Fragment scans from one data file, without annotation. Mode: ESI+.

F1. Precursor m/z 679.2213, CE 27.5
101.009 13
119.019 27
143.019 88
144.020 5
161.029 100
162.031 8
167.071 3
184.046 3
203.039 25
351.104 25
369.103 28
370.105 3
411.113 8
517.156 9

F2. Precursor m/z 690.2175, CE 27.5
53.040 8
95.050 10
105.034 100
281.080 10
309.075 12
325.106 11
337.071 12
369.097 27
456.174 8
572.221 17
603.238 9
630.226 7
631.226 7
658.221 12

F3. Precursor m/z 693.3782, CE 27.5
51.024 2
53.039 6
77.039 1
95.050 9
95.086 1
105.034 100
106.037 3
203.179 2
489.191 16
490.193 2
557.325 1
588.344 1
693.377 9

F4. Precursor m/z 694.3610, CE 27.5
60.082 6
79.055 4
81.034 4
86.097 29
91.055 4
121.101 4
125.000 19
184.073 100
193.122 4
211.133 5
285.169 4
287.149 4
497.273 5
694.357 6

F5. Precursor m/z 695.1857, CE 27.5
56.966 6
98.976 100
116.986 41
134.997 9
158.996 54
177.007 49
195.018 2
200.023 2
219.018 18
367.070 16
385.080 33
386.083 2
427.091 14
695.186 4

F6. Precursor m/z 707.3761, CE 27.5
60.082 4
67.055 2
71.074 2
79.055 2
81.071 2
86.097 14
87.045 2
95.086 3
98.985 2
107.086 2
125.000 8
184.073 46
185.077 5
707.376 100

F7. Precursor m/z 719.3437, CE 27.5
225.139 4
417.169 5
418.178 4
432.194 4
433.200 4
447.220 11
475.213 24
476.219 7
535.233 16
547.232 3
561.250 8
621.271 11
622.278 100
623.281 15

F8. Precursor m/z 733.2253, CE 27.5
184.074 1
351.124 4
613.204 100
614.208 13
733.225 74

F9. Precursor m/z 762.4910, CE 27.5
56.050 1
60.082 8
71.074 4
86.097 36
98.985 5
104.107 3
125.000 26
184.073 100
185.077 2
712.454 4

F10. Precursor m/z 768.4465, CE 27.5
83.050 6
103.055 41
131.049 100
203.180 5
305.226 12
323.128 7
332.125 6
333.222 8
337.143 10
369.170 14
370.177 11
401.196 76
402.198 7
531.238 10

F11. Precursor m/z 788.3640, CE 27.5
60.082 4
86.097 15
125.000 10
184.073 44
213.055 8
227.070 3
240.078 4
242.057 5
257.081 29
281.116 5
296.141 18
340.130 5
355.154 100
356.157 8

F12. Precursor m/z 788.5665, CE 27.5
56.050 3
57.071 6
70.066 7
71.086 3
74.061 3
88.076 19
106.087 5
212.237 6
242.248 12
256.263 4
274.274 100
275.277 6
290.269 45
291.272 3

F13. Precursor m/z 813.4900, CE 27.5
86.097 3
125.001 1
184.074 9
411.923 1
498.788 1
813.491 100

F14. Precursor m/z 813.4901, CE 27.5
67.055 1
81.070 1
95.086 1
109.101 1
125.000 1
184.074 3
194.879 1
232.122 1
374.676 1
515.883 1
535.269 1
813.491 100

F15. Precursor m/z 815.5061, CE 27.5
86.888 1
93.881 2
231.268 1
239.982 1
444.488 1
475.440 1
576.902 2
700.228 2
815.507 100

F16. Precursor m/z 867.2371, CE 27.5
94.930 1
102.074 1
158.840 1
212.853 12
214.850 2
250.810 1
268.983 1
544.135 1
705.185 41
706.190 4
867.237 100

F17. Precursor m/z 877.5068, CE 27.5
65.004 1
67.055 1
81.070 1
85.029 1
91.055 1
184.074 1
191.181 1
691.404 1
707.389 2
877.508 100

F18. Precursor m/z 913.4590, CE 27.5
469.148 6
482.160 6
483.164 5
496.174 5
497.182 29
498.187 7
511.196 5
557.201 4
643.239 11
644.247 13
645.250 3
657.259 9
675.266 100
676.268 18

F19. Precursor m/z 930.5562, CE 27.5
70.066 6
71.086 2
88.076 8
102.092 2
106.087 5
212.238 2
256.264 4
274.274 100
275.277 5
435.141 1
629.202 2

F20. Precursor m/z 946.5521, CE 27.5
69.057 1
70.066 5
71.086 1
88.076 9
102.092 3
106.087 5
139.039 1
212.237 1
256.264 4
274.274 100
275.277 4

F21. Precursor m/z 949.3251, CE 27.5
91.055 1
93.873 1
103.055 1
145.029 1
147.045 1
159.043 1
175.036 17
177.055 1
185.057 1
380.126 1
453.393 1
559.862 1
919.962 1
949.325 100

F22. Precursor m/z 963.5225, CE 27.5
405.277 5
407.256 30
408.260 3
421.271 5
447.253 1
449.267 17
450.271 1
463.245 1
465.261 1
493.256 100
494.260 8

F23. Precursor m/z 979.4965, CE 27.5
423.230 8
437.245 2
465.241 5
509.230 100
510.233 10

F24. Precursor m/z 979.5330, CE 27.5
439.261 7
457.271 2
483.250 6
501.261 100
502.265 8

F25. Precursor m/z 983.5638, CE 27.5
69.092 1
441.276 7
459.287 2
485.266 7
503.277 100
504.280 11

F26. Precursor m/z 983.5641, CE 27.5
441.276 2
459.287 2
485.266 8
503.276 100
504.280 10

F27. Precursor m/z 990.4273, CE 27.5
95.049 4
105.034 100
314.078 12
321.111 8
383.150 44
384.147 7
491.202 6
594.478 4

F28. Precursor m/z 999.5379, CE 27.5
519.250 100
520.254 8

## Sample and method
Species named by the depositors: Schisandra chinensis
Acquired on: Q Exactive
Title: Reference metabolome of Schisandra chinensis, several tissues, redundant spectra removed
